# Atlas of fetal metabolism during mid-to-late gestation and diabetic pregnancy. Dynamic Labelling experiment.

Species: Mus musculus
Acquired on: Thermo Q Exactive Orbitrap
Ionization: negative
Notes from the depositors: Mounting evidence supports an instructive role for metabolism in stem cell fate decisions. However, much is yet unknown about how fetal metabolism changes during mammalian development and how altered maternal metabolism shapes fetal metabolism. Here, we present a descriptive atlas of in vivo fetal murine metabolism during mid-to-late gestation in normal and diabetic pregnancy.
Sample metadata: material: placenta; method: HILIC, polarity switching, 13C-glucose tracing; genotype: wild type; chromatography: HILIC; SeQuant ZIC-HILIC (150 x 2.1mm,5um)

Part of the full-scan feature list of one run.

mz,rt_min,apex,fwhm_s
118.040,13.49,8.9e3,49
166.060,13.56,1.7e4,65
321.894,13.56,1.7e4,117
221.935,13.56,1.1e4,110
286.911,13.62,6.2e4,52
172.928,13.62,2.0e4,120
430.818,13.62,1.8e4,103
209.933,13.62,1.3e4,35
416.833,13.62,1.3e4,21
354.903,13.62,1.2e4,90
392.862,13.67,7.3e4,120
156.954,13.67,5.8e4,127
210.930,13.67,4.1e4,56
319.898,13.67,2.4e4,137
370.851,13.67,1.7e4,113
352.841,13.67,1.4e4,100
430.872,13.67,1.3e4,100
222.926,13.67,1.3e4,97
386.181,13.67,1.1e4,124
313.930,13.73,2.8e4,86
94.976,13.73,2.0e4,286
166.046,13.73,1.4e4,130
235.953,13.73,1.4e4,59
172.949,13.73,1.3e4,63
396.835,13.73,1.2e4,86
227.091,13.73,9.1e3,35
98.951,13.79,1.1e4,110
154.939,13.79,9.1e3,45
330.859,13.85,2.0e4,116
316.881,13.85,1.8e4,127
394.859,13.85,1.0e4,77
138.986,13.85,8.8e3,83
314.885,13.91,1.7e5,123
238.891,13.91,4.0e4,14
547.954,13.91,9.8e3,90
268.901,13.91,9.6e3,35
287.911,13.91,9.1e3,32
172.969,13.96,7.2e4,176
246.056,13.96,1.2e4,46
250.947,14.02,1.7e5,153
154.958,14.02,1.3e5,193
414.844,14.02,6.2e4,120
436.826,14.02,4.4e4,117
216.921,14.02,1.4e4,110
381.861,14.02,9.5e3,28
160.968,14.02,8.9e3,76
327.984,14.08,2.2e4,127
166.060,14.08,1.5e4,31
125.899,14.08,1.0e4,59
417.179,14.08,1.0e4,38
174.965,14.08,9.4e3,66
492.792,14.08,9.2e3,52
432.854,14.08,8.8e3,52
332.895,14.13,3.0e4,120
134.893,14.13,1.5e4,42
178.902,14.13,9.3e3,31
99.007,14.13,8.8e3,21
452.800,14.19,1.4e4,110
260.879,14.19,1.3e4,114
536.784,14.19,1.1e4,87
185.963,14.19,9.2e3,66
320.895,14.25,8.8e4,130
336.867,14.25,8.3e4,124
420.854,14.25,3.5e4,124
315.884,14.25,3.0e4,120
274.924,14.25,1.5e4,121
454.837,14.25,1.4e4,90
498.831,14.25,1.4e4,104
270.893,14.25,1.2e4,83
206.910,14.31,1.3e4,121
238.900,14.31,1.3e4,107
438.824,14.31,1.0e4,27
254.918,14.37,1.3e5,134
393.955,14.37,2.3e4,120
209.090,14.37,2.0e4,171
256.914,14.37,1.7e4,134
392.834,14.37,1.7e4,107
177.091,14.37,1.2e4,150
354.877,14.42,5.8e4,120
520.809,14.42,2.0e4,87
255.918,14.42,1.3e4,127
322.884,14.42,1.2e4,80
269.212,14.42,1.1e4,58
290.028,14.48,4.0e4,140
360.887,14.48,3.6e4,124
276.900,14.48,3.0e4,76
476.818,14.48,3.0e4,86
272.018,14.48,2.4e4,143
542.790,14.48,1.8e4,48
437.825,14.48,1.4e4,121
366.843,14.48,1.1e4,47
280.882,14.48,1.1e4,117
204.912,14.54,1.7e5,151
376.859,14.54,8.4e4,69
260.928,14.54,3.7e4,124
158.943,14.54,2.9e4,170
460.846,14.54,2.5e4,66
198.935,14.54,2.3e4,147
498.799,14.54,1.7e4,51
442.832,14.54,1.6e4,45
